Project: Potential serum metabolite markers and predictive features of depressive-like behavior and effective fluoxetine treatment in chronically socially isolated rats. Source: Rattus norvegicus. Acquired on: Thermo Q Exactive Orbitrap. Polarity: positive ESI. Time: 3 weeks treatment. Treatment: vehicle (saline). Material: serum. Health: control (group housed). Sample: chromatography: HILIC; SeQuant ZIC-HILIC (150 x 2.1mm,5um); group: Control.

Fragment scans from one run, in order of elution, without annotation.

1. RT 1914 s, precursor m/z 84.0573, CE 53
mz = [56.0501, 57.0870, 74.0531]
intensity = [1000, 403, 345]

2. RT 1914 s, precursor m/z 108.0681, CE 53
mz = [64.8573, 67.3916, 83.2484, 85.7522, 86.1265, 94.1347]
intensity = [721, 732, 831, 1000, 786, 738]

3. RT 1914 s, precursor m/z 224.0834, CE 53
mz = [56.9428, 72.9374, 75.9042, 90.9481, 113.9640, 125.0156, 131.9745, 159.9700]
intensity = [1000, 930, 105, 232, 405, 562, 242, 260]

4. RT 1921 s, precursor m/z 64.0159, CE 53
mz = [50.1376, 55.4740]
intensity = [1000, 996]

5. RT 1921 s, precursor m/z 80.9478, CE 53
mz = [53.9979, 54.0344, 54.0741, 64.0849]
intensity = [170, 1000, 39, 40]

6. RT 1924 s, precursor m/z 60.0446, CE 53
mz = [53.6224, 60.0449]
intensity = [13, 1000]

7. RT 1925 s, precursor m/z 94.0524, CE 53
mz = [54.0346, 56.3305, 85.2559]
intensity = [1000, 831, 900]

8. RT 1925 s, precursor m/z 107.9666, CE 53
mz = [62.6091, 70.2420, 71.2955, 88.9480, 91.9509]
intensity = [371, 413, 518, 469, 1000]

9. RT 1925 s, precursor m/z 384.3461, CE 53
mz = [71.0594, 91.9492, 133.8394, 359.9943]
intensity = [461, 1000, 519, 637]

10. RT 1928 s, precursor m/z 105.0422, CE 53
mz = [53.2884]
intensity = [1000]

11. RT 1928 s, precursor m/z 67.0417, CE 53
mz = [51.1721, 52.2098, 55.9170]
intensity = [776, 840, 1000]

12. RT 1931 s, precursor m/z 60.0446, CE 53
mz = [55.1941]
intensity = [1000]

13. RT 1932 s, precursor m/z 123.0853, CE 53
mz = [54.4340, 58.3963, 75.5579, 91.8113, 96.0745, 123.0859]
intensity = [71, 80, 87, 88, 88, 1000]

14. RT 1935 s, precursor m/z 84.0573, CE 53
mz = [52.0617, 56.0500, 61.0125, 65.0883, 71.9247]
intensity = [323, 1000, 337, 351, 358]

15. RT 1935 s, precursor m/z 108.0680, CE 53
mz = [60.7938, 60.9087, 87.5830]
intensity = [961, 1000, 872]

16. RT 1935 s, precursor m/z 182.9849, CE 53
mz = [54.5687, 59.9309, 85.5690, 91.9521, 92.2147, 119.4050]
intensity = [534, 485, 561, 1000, 590, 665]

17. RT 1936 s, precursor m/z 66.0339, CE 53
mz = [50.9139, 53.4357, 60.9554, 66.0342]
intensity = [106, 81, 99, 1000]

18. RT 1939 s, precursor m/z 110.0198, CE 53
mz = [60.7659, 87.4140, 91.0148]
intensity = [918, 1000, 997]

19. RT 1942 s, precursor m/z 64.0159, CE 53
mz = [50.9286, 57.6556, 60.2391]
intensity = [1000, 982, 955]

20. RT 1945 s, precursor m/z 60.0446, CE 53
mz = [50.0761, 50.6212, 55.1385, 60.0449]
intensity = [11, 13, 12, 1000]

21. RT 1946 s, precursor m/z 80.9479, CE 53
mz = [53.9979, 54.0344, 56.5705]
intensity = [164, 1000, 47]

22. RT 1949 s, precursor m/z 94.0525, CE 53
mz = [50.4254, 50.7628, 50.7947, 51.3494, 81.6568, 82.2134]
intensity = [884, 870, 938, 1000, 959, 988]

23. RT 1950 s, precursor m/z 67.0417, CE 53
mz = [52.1026, 55.3187]
intensity = [1000, 829]

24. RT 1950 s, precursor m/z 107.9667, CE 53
mz = [52.2290, 53.5569, 53.6411, 55.0263, 55.8221, 63.8780, 81.5602, 105.3141]
intensity = [903, 771, 770, 941, 871, 920, 1000, 955]

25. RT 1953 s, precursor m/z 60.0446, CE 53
mz = [50.3484, 52.0016]
intensity = [900, 1000]

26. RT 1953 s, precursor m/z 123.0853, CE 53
mz = [80.0497, 95.0605, 96.0749, 123.0860]
intensity = [93, 110, 86, 1000]

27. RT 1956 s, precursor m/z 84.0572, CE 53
mz = [56.0499, 60.1879, 70.5529, 78.0733, 79.4967]
intensity = [1000, 458, 453, 545, 539]

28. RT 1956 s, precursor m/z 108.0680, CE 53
mz = [52.9864, 53.6046, 89.3575, 96.3409]
intensity = [944, 767, 928, 1000]

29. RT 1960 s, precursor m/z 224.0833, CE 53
mz = [56.9427, 72.9374, 90.9479, 113.9638, 125.0156, 125.1583]
intensity = [1000, 811, 184, 354, 531, 186]

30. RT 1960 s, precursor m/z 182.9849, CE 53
mz = [50.0623, 59.9308, 60.0318, 115.9320]
intensity = [681, 852, 869, 1000]
